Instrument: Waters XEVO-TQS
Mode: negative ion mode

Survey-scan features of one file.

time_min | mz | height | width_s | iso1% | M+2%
8.23 | 191.098 | 7.0e6 | 16 | - | -
8.23 | 190.714 | 5.8e6 | 13 | - | -
8.23 | 311.005 | 5.6e6 | 24 | - | -
8.23 | 191.226 | 5.2e6 | 18 | - | -
8.23 | 311.262 | 4.9e6 | 63 | - | -
8.23 | 190.522 | 3.1e6 | 32 | - | -
8.23 | 199.165 | 2.9e6 | 29 | - | -
8.23 | 126.116 | 2.7e6 | 18 | - | -
8.23 | 191.354 | 2.2e6 | 18 | - | -
8.23 | 293.081 | 1.9e6 | 74 | - | -
8.23 | 312.414 | 1.8e6 | 16 | - | -
8.23 | 326.305 | 1.6e6 | 26 | - | -
8.28 | 190.906 | 6.9e6 | 11 | - | -
8.28 | 190.842 | 6.7e6 | 16 | - | -
8.28 | 190.586 | 6.1e6 | 13 | - | -
8.28 | 190.650 | 5.4e6 | 16 | - | -
8.28 | 190.778 | 5.4e6 | 16 | - | -
8.28 | 311.326 | 5.3e6 | 24 | - | -
8.28 | 191.162 | 5.3e6 | 16 | - | -
8.28 | 191.290 | 4.0e6 | 13 | - | -
8.28 | 190.458 | 3.6e6 | 13 | - | -
8.28 | 310.493 | 2.3e6 | 34 | - | -
8.32 | 164.593 | 2.3e6 | 66 | - | -
8.32 | 314.718 | 1.7e6 | 26 | - | -
8.32 | 223.877 | 1.5e6 | 34 | - | -
8.32 | 136.936 | 1.3e6 | 29 | - | -
8.36 | 164.722 | 3.6e6 | 71 | - | -
8.36 | 264.721 | 2.0e6 | 37 | - | -
8.36 | 305.244 | 1.8e6 | 24 | - | -
8.36 | 223.941 | 1.7e6 | 16 | - | -
8.41 | 134.759 | 2.3e6 | 24 | - | -
8.41 | 120.994 | 1.6e6 | 42 | - | -
8.41 | 450.494 | 1.5e6 | 34 | - | -
8.41 | 200.958 | 1.4e6 | 18 | - | -
8.41 | 118.625 | 1.2e6 | 18 | - | -
8.45 | 204.159 | 3.7e6 | 26 | - | -
8.45 | 205.247 | 3.4e6 | 26 | - | -
8.45 | 154.862 | 2.7e6 | 55 | - | -
8.45 | 164.465 | 2.5e6 | 58 | - | -
8.45 | 283.670 | 2.0e6 | 24 | - | -
8.45 | 450.045 | 1.9e6 | 58 | - | -
8.45 | 253.133 | 1.9e6 | 26 | - | -
8.45 | 120.738 | 1.8e6 | 32 | - | -
8.45 | 450.430 | 1.8e6 | 32 | - | -
8.45 | 283.734 | 1.5e6 | 18 | - | -
8.45 | 165.362 | 1.1e6 | 32 | - | -
8.50 | 165.170 | 3.3e6 | 40 | - | -
8.50 | 312.286 | 2.3e6 | 58 | - | -
8.50 | 312.606 | 1.5e6 | 34 | - | -
8.50 | 312.414 | 1.4e6 | 18 | - | -
8.50 | 284.054 | 1.3e6 | 24 | - | -
8.50 | 201.214 | 1.2e6 | 24 | - | -
8.54 | 312.222 | 2.9e6 | 69 | - | -
8.54 | 121.058 | 2.7e6 | 11 | - | -
8.54 | 174.645 | 2.6e6 | 18 | - | -
8.54 | 165.298 | 2.6e6 | 42 | - | -
8.54 | 208.960 | 1.9e6 | 24 | - | -
8.54 | 312.926 | 1.8e6 | 40 | - | -
8.54 | 326.177 | 1.5e6 | 26 | - | -
8.54 | 303.195 | 1.5e6 | 37 | - | -
8.54 | 121.186 | 1.4e6 | 42 | - | -
8.58 | 293.017 | 2.3e6 | 66 | - | -
8.58 | 172.404 | 1.8e6 | 66 | - | -
8.58 | 208.896 | 1.6e6 | 16 | - | -
8.58 | 223.813 | 1.6e6 | 53 | - | -
8.63 | 303.772 | 2.3e6 | 18 | - | -
8.63 | 233.096 | 1.7e6 | 13 | - | -
8.63 | 312.478 | 1.6e6 | 32 | - | -
8.63 | 133.351 | 1.5e6 | 32 | - | -
8.67 | 164.658 | 3.9e6 | 97 | - | -
8.67 | 119.201 | 2.6e6 | 124 | - | -
8.67 | 120.930 | 2.3e6 | 37 | - | -
8.67 | 137.128 | 2.1e6 | 47 | - | -
8.67 | 164.529 | 2.0e6 | 63 | - | -
8.67 | 312.350 | 1.3e6 | 37 | - | -
8.67 | 120.674 | 1.3e6 | 24 | - | -
8.67 | 121.122 | 1.3e6 | 37 | - | -
8.67 | 147.179 | 1.3e6 | 18 | - | -
8.71 | 295.001 | 2.3e6 | 55 | - | -
8.71 | 294.873 | 2.1e6 | 71 | - | -
8.71 | 137.064 | 1.3e6 | 16 | - | -
8.71 | 303.451 | 1.3e6 | 16 | - | -
8.71 | 295.065 | 1.1e6 | 21 | - | -
8.76 | 215.170 | 3.2e6 | 37 | - | -
8.76 | 294.425 | 2.8e6 | 24 | - | -
8.76 | 178.550 | 1.5e6 | 16 | - | -
8.76 | 265.041 | 1.4e6 | 34 | - | -
8.80 | 172.980 | 4.8e6 | 21 | - | -
8.80 | 173.044 | 4.1e6 | 61 | - | -
8.80 | 172.660 | 3.6e6 | 47 | - | -
8.80 | 294.489 | 2.0e6 | 24 | - | -
8.80 | 196.540 | 1.8e6 | 13 | - | -
8.80 | 294.745 | 1.7e6 | 55 | - | -
8.80 | 284.502 | 1.4e6 | 24 | - | -
8.85 | 95.064 | 6.1e6 | 103 | - | -
8.85 | 173.108 | 3.4e6 | 61 | - | -
8.85 | 173.236 | 2.6e6 | 63 | - | -
8.85 | 303.644 | 1.6e6 | 32 | - | -
8.85 | 325.985 | 1.5e6 | 13 | - | -
8.85 | 265.169 | 1.4e6 | 34 | - | -
8.85 | 252.877 | 1.4e6 | 26 | - | -
8.85 | 301.851 | 1.3e6 | 24 | - | -
8.85 | 140.457 | 1.1e6 | 24 | - | -
8.85 | 127.845 | 9.3e5 | 21 | - | -
8.89 | 172.788 | 3.5e6 | 58 | - | -
8.89 | 264.977 | 1.9e6 | 82 | - | -
8.89 | 175.157 | 1.8e6 | 37 | - | -
8.89 | 127.909 | 1.7e6 | 24 | - | -
8.89 | 233.224 | 1.4e6 | 37 | - | -
8.89 | 294.553 | 9.8e5 | 16 | - | -
8.93 | 172.916 | 3.4e6 | 76 | - | -
8.93 | 212.289 | 1.6e6 | 29 | - | -
8.93 | 201.150 | 1.4e6 | 32 | - | -
8.93 | 96.537 | 1.2e6 | 16 | - | -
8.98 | 155.118 | 1.9e6 | 37 | - | -
8.98 | 303.964 | 1.9e6 | 21 | - | -
8.98 | 232.647 | 1.7e6 | 29 | - | -
8.98 | 256.398 | 1.7e6 | 18 | - | -
8.98 | 294.681 | 1.7e6 | 90 | - | -
8.98 | 119.265 | 1.6e6 | 45 | - | -
8.98 | 233.160 | 1.6e6 | 40 | - | -
8.98 | 197.180 | 1.6e6 | 37 | - | -
8.98 | 265.233 | 1.5e6 | 45 | - | -
8.98 | 303.836 | 1.5e6 | 61 | - | -
8.98 | 294.297 | 1.4e6 | 18 | - | -
8.98 | 140.521 | 8.9e5 | 13 | - | -
9.02 | 155.182 | 2.4e6 | 24 | - | -
9.02 | 94.424 | 2.4e6 | 105 | - | -
9.02 | 172.468 | 2.0e6 | 71 | - | -
9.02 | 232.775 | 1.8e6 | 32 | - | -
9.02 | 326.049 | 1.7e6 | 16 | - | -
9.02 | 211.073 | 1.5e6 | 21 | - | -
9.02 | 223.941 | 1.4e6 | 29 | - | -
9.02 | 207.872 | 1.3e6 | 34 | - | -
9.07 | 95.000 | 7.2e6 | 84 | - | -
9.07 | 172.852 | 4.1e6 | 47 | - | -
9.07 | 233.031 | 1.6e6 | 58 | - | -
9.07 | 124.195 | 1.4e6 | 16 | - | -
9.07 | 213.185 | 1.3e6 | 16 | - | -
9.11 | 172.532 | 2.5e6 | 71 | - | -
9.11 | 294.617 | 2.1e6 | 74 | - | -
9.11 | 292.953 | 1.8e6 | 47 | - | -
9.11 | 77.201 | 1.3e6 | 63 | - | -
9.11 | 214.274 | 1.3e6 | 34 | - | -
9.11 | 120.738 | 1.2e6 | 18 | - | -
9.15 | 172.596 | 3.6e6 | 45 | - | -
9.15 | 232.519 | 2.6e6 | 13 | - | -
9.15 | 154.734 | 2.1e6 | 40 | - | -
9.15 | 294.937 | 2.0e6 | 37 | - | -
9.15 | 253.261 | 2.0e6 | 13 | - | -
9.15 | 292.633 | 1.7e6 | 34 | - | -
9.15 | 339.621 | 1.5e6 | 42 | - | -
9.20 | 95.128 | 5.3e6 | 82 | - | -
9.20 | 172.724 | 3.5e6 | 50 | - | -
9.20 | 116.384 | 3.3e6 | 66 | - | -
9.20 | 95.320 | 3.0e6 | 26 | - | -
9.20 | 208.000 | 1.3e6 | 29 | - | -
9.24 | 154.670 | 2.5e6 | 74 | - | -
9.24 | 196.988 | 1.8e6 | 58 | - | -
9.24 | 207.808 | 1.7e6 | 37 | - | -
9.24 | 136.872 | 1.7e6 | 61 | - | -
9.24 | 125.476 | 1.6e6 | 26 | - | -
9.24 | 154.478 | 1.4e6 | 42 | - | -
9.29 | 94.744 | 7.0e6 | 92 | - | -
9.29 | 154.990 | 2.4e6 | 50 | - | -
9.29 | 208.064 | 1.5e6 | 45 | - | -
9.29 | 207.680 | 1.5e6 | 42 | - | -
9.29 | 303.900 | 1.5e6 | 16 | - | -
9.29 | 207.488 | 1.4e6 | 47 | - | -
9.29 | 205.247 | 1.4e6 | 11 | - | -
9.29 | 118.625 | 1.3e6 | 26 | - | -
9.33 | 203.262 | 1.9e6 | 84 | - | -
9.33 | 76.561 | 1.6e6 | 29 | - | -
9.37 | 173.172 | 3.0e6 | 74 | - | -
9.37 | 173.300 | 2.8e6 | 34 | - | -
9.37 | 196.732 | 2.1e6 | 29 | - | -
9.37 | 118.561 | 1.9e6 | 66 | - | -
9.37 | 96.665 | 1.6e6 | 34 | - | -
9.42 | 94.808 | 7.2e6 | 105 | - | -
9.42 | 94.552 | 6.1e6 | 74 | - | -
9.42 | 209.088 | 1.2e6 | 37 | - | -
9.46 | 94.488 | 3.6e6 | 119 | - | -
9.46 | 207.616 | 1.8e6 | 69 | - | -
9.46 | 294.553 | 1.2e6 | 21 | - | -
9.46 | 341.413 | 1.0e6 | 21 | - | -
9.51 | 119.329 | 1.5e6 | 55 | - | -
9.51 | 76.497 | 1.5e6 | 71 | - | -
9.51 | 116.320 | 1.2e6 | 26 | - | -
9.55 | 94.616 | 5.3e6 | 124 | - | -
9.55 | 203.966 | 4.6e6 | 47 | - | -
9.55 | 325.793 | 3.7e6 | 11 | - | -
9.55 | 296.474 | 2.2e6 | 34 | - | -
9.55 | 146.795 | 1.4e6 | 34 | - | -
9.59 | 94.680 | 6.4e6 | 100 | - | -
9.59 | 95.256 | 4.2e6 | 66 | - | -
9.59 | 197.116 | 1.6e6 | 55 | - | -
9.64 | 451.326 | 2.2e6 | 29 | - | -
9.64 | 398.707 | 2.0e6 | 24 | - | -
9.72 | 118.945 | 2.6e6 | 92 | - | -
9.72 | 76.881 | 2.3e6 | 29 | - | -
9.72 | 154.798 | 1.9e6 | 87 | - | -
9.72 | 326.498 | 1.7e6 | 42 | - | -
9.72 | 253.069 | 1.6e6 | 18 | - | -
9.77 | 77.073 | 2.6e6 | 82 | - | -
9.77 | 118.689 | 2.4e6 | 58 | - | -
9.77 | 147.115 | 1.7e6 | 26 | - | -
9.77 | 212.801 | 1.7e6 | 16 | - | -
9.77 | 173.236 | 1.6e6 | 18 | - | -
9.81 | 118.753 | 2.5e6 | 84 | - | -
9.81 | 265.041 | 1.8e6 | 53 | - | -
9.81 | 125.476 | 1.7e6 | 13 | - | -
9.81 | 340.773 | 1.5e6 | 32 | - | -
9.86 | 95.192 | 6.0e6 | 100 | - | -
9.86 | 119.073 | 3.3e6 | 55 | - | -
9.86 | 76.753 | 2.7e6 | 61 | - | -
9.86 | 265.169 | 1.9e6 | 26 | - | -
9.86 | 313.182 | 1.2e6 | 26 | - | -
9.90 | 421.047 | 1.6e6 | 18 | - | -
9.90 | 340.965 | 1.6e6 | 42 | - | -
9.94 | 265.297 | 2.8e6 | 24 | - | -
9.94 | 326.690 | 2.1e6 | 21 | - | -
9.99 | 313.054 | 2.4e6 | 26 | - | -
9.99 | 126.180 | 1.8e6 | 113 | - | -
9.99 | 312.862 | 1.7e6 | 18 | - | -
9.99 | 134.823 | 1.5e6 | 37 | - | -
9.99 | 135.911 | 1.4e6 | 26 | - | -
9.99 | 216.963 | 1.3e6 | 21 | - | -
10.03 | 281.301 | 2.5e6 | 16 | - | -
10.03 | 298.202 | 2.1e6 | 63 | - | -
10.08 | 119.265 | 2.2e6 | 21 | - | -
10.08 | 253.261 | 1.8e6 | 42 | - | -
10.12 | 77.009 | 2.5e6 | 95 | - | -
10.12 | 227.014 | 2.5e6 | 37 | - | -
10.12 | 119.137 | 2.2e6 | 92 | - | -
10.12 | 285.143 | 2.1e6 | 16 | - | -
10.12 | 269.330 | 1.7e6 | 26 | - | -
10.12 | 76.561 | 1.5e6 | 26 | - | -
10.16 | 452.094 | 2.7e6 | 50 | - | -
10.16 | 341.285 | 2.2e6 | 21 | - | -
10.16 | 312.734 | 1.9e6 | 53 | - | -
10.16 | 281.365 | 1.6e6 | 37 | - | -
10.16 | 240.970 | 1.5e6 | 32 | - | -
10.21 | 227.142 | 2.1e6 | 97 | - | -
10.21 | 313.310 | 1.8e6 | 32 | - | -
10.21 | 480.195 | 1.7e6 | 18 | - | -
10.21 | 280.661 | 1.6e6 | 26 | - | -
10.21 | 180.279 | 1.5e6 | 50 | - | -
10.25 | 146.923 | 2.5e6 | 66 | - | -
10.25 | 280.789 | 2.4e6 | 26 | - | -
10.25 | 281.045 | 2.3e6 | 108 | - | -
10.25 | 451.902 | 2.2e6 | 74 | - | -
10.25 | 146.667 | 2.2e6 | 34 | - | -
10.25 | 146.603 | 1.8e6 | 18 | - | -
10.25 | 280.725 | 1.7e6 | 50 | - | -
10.25 | 257.231 | 1.2e6 | 21 | - | -
10.30 | 268.754 | 2.9e6 | 58 | - | -
10.34 | 280.853 | 2.3e6 | 24 | - | -
10.34 | 76.689 | 2.2e6 | 108 | - | -
10.34 | 452.030 | 2.2e6 | 21 | - | -
10.34 | 158.768 | 2.0e6 | 21 | - | -
10.38 | 118.881 | 3.2e6 | 58 | - | -
10.38 | 226.950 | 2.7e6 | 42 | - | -
10.38 | 312.862 | 2.2e6 | 87 | - | -
10.38 | 285.079 | 2.0e6 | 37 | - | -
10.38 | 298.074 | 1.8e6 | 18 | - | -
10.38 | 253.005 | 1.8e6 | 24 | - | -
10.43 | 269.138 | 2.6e6 | 50 | - | -
10.43 | 340.581 | 2.4e6 | 34 | - | -
10.43 | 281.109 | 2.3e6 | 66 | - | -
10.43 | 241.162 | 2.3e6 | 24 | - | -
10.43 | 180.151 | 2.2e6 | 55 | - | -
10.43 | 268.690 | 2.1e6 | 21 | - | -
10.43 | 206.015 | 2.1e6 | 26 | - | -
10.43 | 264.849 | 1.9e6 | 32 | - | -
10.43 | 266.577 | 1.8e6 | 26 | - | -
10.43 | 158.896 | 1.4e6 | 24 | - | -
10.43 | 353.256 | 1.3e6 | 26 | - | -
10.47 | 327.074 | 2.9e6 | 53 | - | -
10.47 | 76.753 | 2.7e6 | 97 | - | -
10.47 | 313.182 | 2.3e6 | 21 | - | -
10.47 | 312.926 | 1.9e6 | 42 | - | -
10.47 | 421.111 | 1.9e6 | 47 | - | -
10.47 | 147.051 | 1.8e6 | 21 | - | -
10.47 | 298.266 | 1.8e6 | 61 | - | -
10.52 | 326.882 | 3.2e6 | 153 | - | -
10.52 | 264.913 | 2.6e6 | 84 | - | -
10.52 | 118.625 | 2.3e6 | 61 | - | -
10.52 | 118.817 | 2.3e6 | 79 | - | -
10.52 | 253.261 | 2.0e6 | 11 | - | -
10.56 | 252.877 | 2.1e6 | 50 | - | -
10.56 | 341.221 | 2.0e6 | 50 | - | -
10.56 | 241.418 | 1.8e6 | 29 | - | -
10.60 | 326.626 | 3.3e6 | 161 | - | -
10.60 | 340.773 | 2.9e6 | 32 | - | -
10.60 | 179.767 | 2.8e6 | 58 | - | -
10.60 | 180.215 | 2.6e6 | 132 | - | -
10.60 | 452.350 | 2.4e6 | 69 | - | -
10.60 | 135.847 | 2.1e6 | 21 | - | -
10.60 | 253.133 | 2.0e6 | 47 | - | -
10.60 | 160.944 | 1.7e6 | 32 | - | -
10.65 | 77.137 | 2.6e6 | 103 | - | -
10.65 | 312.798 | 2.2e6 | 58 | - | -
10.65 | 226.822 | 1.8e6 | 45 | - | -
10.65 | 420.983 | 1.8e6 | 21 | - | -
10.65 | 284.886 | 1.7e6 | 24 | - | -
10.65 | 267.154 | 1.6e6 | 53 | - | -
10.65 | 341.285 | 1.6e6 | 21 | - | -
10.65 | 151.853 | 1.6e6 | 37 | - | -
10.69 | 312.606 | 2.2e6 | 66 | - | -
10.69 | 297.818 | 2.2e6 | 18 | - | -
10.73 | 326.690 | 3.1e6 | 155 | - | -
10.73 | 268.818 | 2.1e6 | 47 | - | -
10.73 | 77.201 | 2.0e6 | 18 | - | -
10.73 | 269.202 | 1.8e6 | 26 | - | -
10.73 | 227.334 | 1.8e6 | 32 | - | -
10.78 | 312.030 | 6.5e6 | 58 | - | -
10.78 | 340.005 | 3.5e6 | 66 | - | -
10.78 | 119.265 | 3.0e6 | 45 | - | -
10.78 | 281.173 | 2.9e6 | 84 | - | -
10.78 | 340.965 | 2.3e6 | 37 | - | -
10.78 | 266.641 | 2.1e6 | 18 | - | -
10.78 | 267.025 | 2.1e6 | 47 | - | -
10.78 | 268.946 | 1.9e6 | 103 | - | -
10.78 | 226.758 | 1.6e6 | 32 | - | -
10.78 | 422.008 | 1.3e6 | 21 | - | -
10.82 | 479.555 | 3.4e6 | 108 | - | -
10.82 | 312.990 | 3.0e6 | 169 | - | -
10.82 | 178.422 | 2.8e6 | 84 | - | -
10.82 | 313.374 | 2.2e6 | 42 | - | -
10.82 | 125.604 | 2.2e6 | 74 | - | -
10.82 | 264.785 | 1.8e6 | 24 | - | -
10.82 | 240.778 | 1.8e6 | 45 | - | -
10.82 | 253.454 | 1.8e6 | 42 | - | -
10.82 | 421.047 | 1.7e6 | 16 | - | -
10.82 | 353.000 | 1.4e6 | 24 | - | -
10.87 | 327.330 | 2.9e6 | 82 | - | -
10.87 | 227.078 | 2.5e6 | 66 | - | -
10.87 | 253.197 | 2.3e6 | 24 | - | -
10.87 | 119.201 | 2.1e6 | 55 | - | -
10.87 | 256.718 | 2.1e6 | 34 | - | -
10.87 | 452.158 | 2.0e6 | 42 | - | -
10.87 | 76.625 | 1.8e6 | 37 | - | -
10.87 | 265.233 | 1.5e6 | 16 | - | -
10.91 | 179.703 | 2.6e6 | 53 | - | -
10.91 | 284.694 | 2.1e6 | 47 | - | -
10.91 | 422.264 | 2.1e6 | 24 | - | -
10.91 | 241.226 | 1.7e6 | 55 | - | -
10.95 | 325.857 | 5.7e6 | 155 | - | -
10.95 | 326.498 | 3.8e6 | 150 | - | -
10.95 | 451.774 | 3.4e6 | 76 | - | -
10.95 | 479.619 | 2.8e6 | 84 | - | -
10.95 | 266.961 | 2.7e6 | 92 | - | -
10.95 | 179.895 | 2.5e6 | 100 | - | -
10.95 | 296.474 | 2.4e6 | 47 | - | -
10.95 | 340.901 | 2.3e6 | 21 | - | -
10.95 | 77.073 | 2.3e6 | 32 | - | -
10.95 | 253.069 | 1.8e6 | 24 | - | -
10.95 | 452.222 | 1.8e6 | 40 | - | -
10.95 | 480.131 | 1.8e6 | 24 | - | -
11.00 | 325.729 | 6.0e6 | 219 | - | -
11.00 | 62.283 | 3.1e6 | 32 | - | -
11.00 | 297.882 | 2.9e6 | 53 | - | -
11.00 | 632.284 | 2.6e6 | 37 | - | -
11.00 | 266.897 | 2.4e6 | 29 | - | -
11.00 | 341.029 | 2.0e6 | 34 | - | -
11.00 | 241.354 | 1.9e6 | 29 | - | -
11.04 | 479.043 | 3.7e6 | 155 | - | -
11.04 | 451.646 | 3.3e6 | 71 | - | -
11.04 | 281.237 | 3.0e6 | 47 | - | -
11.04 | 297.690 | 1.6e6 | 53 | - | -
11.09 | 477.763 | 7.2e6 | 103 | - | -
11.09 | 326.818 | 3.0e6 | 148 | - | -
11.09 | 340.517 | 2.9e6 | 79 | - | -
11.09 | 297.946 | 2.8e6 | 55 | - | -
11.09 | 298.330 | 2.7e6 | 21 | - | -
11.09 | 298.010 | 2.5e6 | 82 | - | -
11.09 | 119.137 | 2.3e6 | 26 | - | -
11.09 | 281.430 | 2.2e6 | 21 | - | -
11.09 | 267.089 | 1.7e6 | 40 | - | -
11.09 | 265.297 | 1.6e6 | 50 | - | -
11.13 | 125.796 | 3.3e6 | 29 | - | -
11.13 | 576.212 | 3.1e6 | 40 | - | -
11.13 | 266.833 | 2.9e6 | 53 | - | -
11.13 | 269.202 | 2.1e6 | 66 | - | -
11.13 | 451.966 | 2.1e6 | 90 | - | -
11.13 | 118.753 | 1.9e6 | 58 | - | -
11.13 | 479.875 | 1.9e6 | 45 | - | -
11.13 | 265.425 | 1.3e6 | 21 | - | -
11.17 | 312.094 | 6.4e6 | 166 | - | -
11.17 | 312.542 | 3.0e6 | 129 | - | -
11.17 | 269.010 | 2.6e6 | 71 | - | -
11.17 | 327.394 | 2.5e6 | 37 | - | -
11.17 | 312.670 | 2.3e6 | 40 | - | -
11.17 | 227.270 | 2.1e6 | 24 | - | -
11.17 | 285.143 | 2.1e6 | 26 | - | -
11.17 | 226.822 | 2.0e6 | 29 | - | -
11.17 | 340.837 | 1.9e6 | 82 | - | -
11.17 | 156.783 | 1.8e6 | 29 | - | -
11.17 | 158.960 | 1.8e6 | 21 | - | -
11.22 | 269.394 | 2.4e6 | 92 | - | -
